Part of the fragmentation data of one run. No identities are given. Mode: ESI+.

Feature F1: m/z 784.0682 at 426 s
strong (>30%): 184.073
medium (5-30%): 185.076 762.591
weak (<5%): 761.584

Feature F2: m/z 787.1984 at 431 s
strong (>30%): 184.073
medium (5-30%): 185.075
weak (<5%): 125.000

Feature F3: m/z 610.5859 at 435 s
strong (>30%): 575.493 610.585
medium (5-30%): 59.063 338.277 339.280 593.500
weak (<5%): 283.261 311.257 312.262 313.265 337.273 534.517 574.482

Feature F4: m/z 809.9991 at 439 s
strong (>30%): 184.073
medium (5-30%): 626.516 786.597 787.595 788.602 789.604
weak (<5%): 750.510

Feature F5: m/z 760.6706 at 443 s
strong (>30%): 184.073
medium (5-30%): 185.076 742.624

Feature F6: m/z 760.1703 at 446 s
strong (>30%): 184.073

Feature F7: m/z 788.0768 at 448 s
strong (>30%): 184.073
medium (5-30%): 185.076 186.077

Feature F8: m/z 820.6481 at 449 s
strong (>30%): 762.598
medium (5-30%): 184.073

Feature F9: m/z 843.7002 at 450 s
strong (>30%): 785.649
medium (5-30%): 184.073 843.692

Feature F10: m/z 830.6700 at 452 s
strong (>30%): 772.615 830.672
medium (5-30%): 184.073

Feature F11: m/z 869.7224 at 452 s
strong (>30%): 811.661
medium (5-30%): 184.073 811.589

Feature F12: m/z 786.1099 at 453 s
strong (>30%): 184.073

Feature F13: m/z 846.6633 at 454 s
strong (>30%): 788.611
medium (5-30%): 184.073 846.661

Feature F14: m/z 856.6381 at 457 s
strong (>30%): 856.637
medium (5-30%): 184.074 798.627
weak (<5%): 796.629 797.614 853.877

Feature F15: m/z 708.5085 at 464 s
strong (>30%): 663.450 708.508
medium (5-30%): 495.265 551.326 607.388 667.233
weak (<5%): 439.204

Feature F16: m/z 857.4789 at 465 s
strong (>30%): 195.036 799.660 857.477
medium (5-30%): 184.073

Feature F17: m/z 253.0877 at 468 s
strong (>30%): 59.063 116.968 195.036
medium (5-30%): 134.979 253.088

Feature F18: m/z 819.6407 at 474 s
strong (>30%): 761.584 819.650
medium (5-30%): 184.073 760.585
weak (<5%): 604.594 626.588 630.609 750.544 750.577 761.520 790.108

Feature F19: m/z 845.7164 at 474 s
strong (>30%): 787.665
medium (5-30%): 184.074 845.715

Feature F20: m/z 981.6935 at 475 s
strong (>30%): 787.664
medium (5-30%): 184.072 981.687

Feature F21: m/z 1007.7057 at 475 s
strong (>30%): 813.679
medium (5-30%): 184.073 1007.706

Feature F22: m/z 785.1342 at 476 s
strong (>30%): 264.267 604.600 766.654
medium (5-30%): 184.073 586.584 622.615 767.654

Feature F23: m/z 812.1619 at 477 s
strong (>30%): 184.073 787.664 788.668 793.669 809.647 810.650 812.162
medium (5-30%): 185.075 264.267 613.602 626.585 627.580 628.586 631.618 652.602 653.604 750.574 751.569 751.595 752.577 776.587 777.594
weak (<5%): 630.614

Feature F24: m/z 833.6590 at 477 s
strong (>30%): 775.638 833.657
medium (5-30%): 184.073 650.514 774.516 774.591

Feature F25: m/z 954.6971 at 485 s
strong (>30%): 760.582 954.689
medium (5-30%): 184.073 759.563
weak (<5%): 617.505

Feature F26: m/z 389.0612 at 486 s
strong (>30%): 195.037
medium (5-30%): 116.968 371.056
weak (<5%): 389.065

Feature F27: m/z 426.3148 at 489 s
strong (>30%): 426.320
medium (5-30%): 101.059 222.017 262.252 409.274 417.320
weak (<5%): 417.300

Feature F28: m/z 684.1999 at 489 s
strong (>30%): 684.196
medium (5-30%): 341.017 355.072 429.089
weak (<5%): 73.050 207.032 221.085 267.000 281.054 359.026 400.991 489.059 643.506 651.134

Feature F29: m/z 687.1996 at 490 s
strong (>30%): 687.200
medium (5-30%): 221.087 343.007 430.096 431.089 432.085
weak (<5%): 147.069 149.044 268.000 281.058 282.051 342.015 344.018 344.035 355.067 356.064 357.076 429.091 430.070

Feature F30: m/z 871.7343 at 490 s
strong (>30%): 813.680
medium (5-30%): 184.073 871.731

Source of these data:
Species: Homo sapiens
Material: serum
Time: baseline
Treatment: before aromatase inhibitor therapy
Clinical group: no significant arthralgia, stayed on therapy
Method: positive mode
Data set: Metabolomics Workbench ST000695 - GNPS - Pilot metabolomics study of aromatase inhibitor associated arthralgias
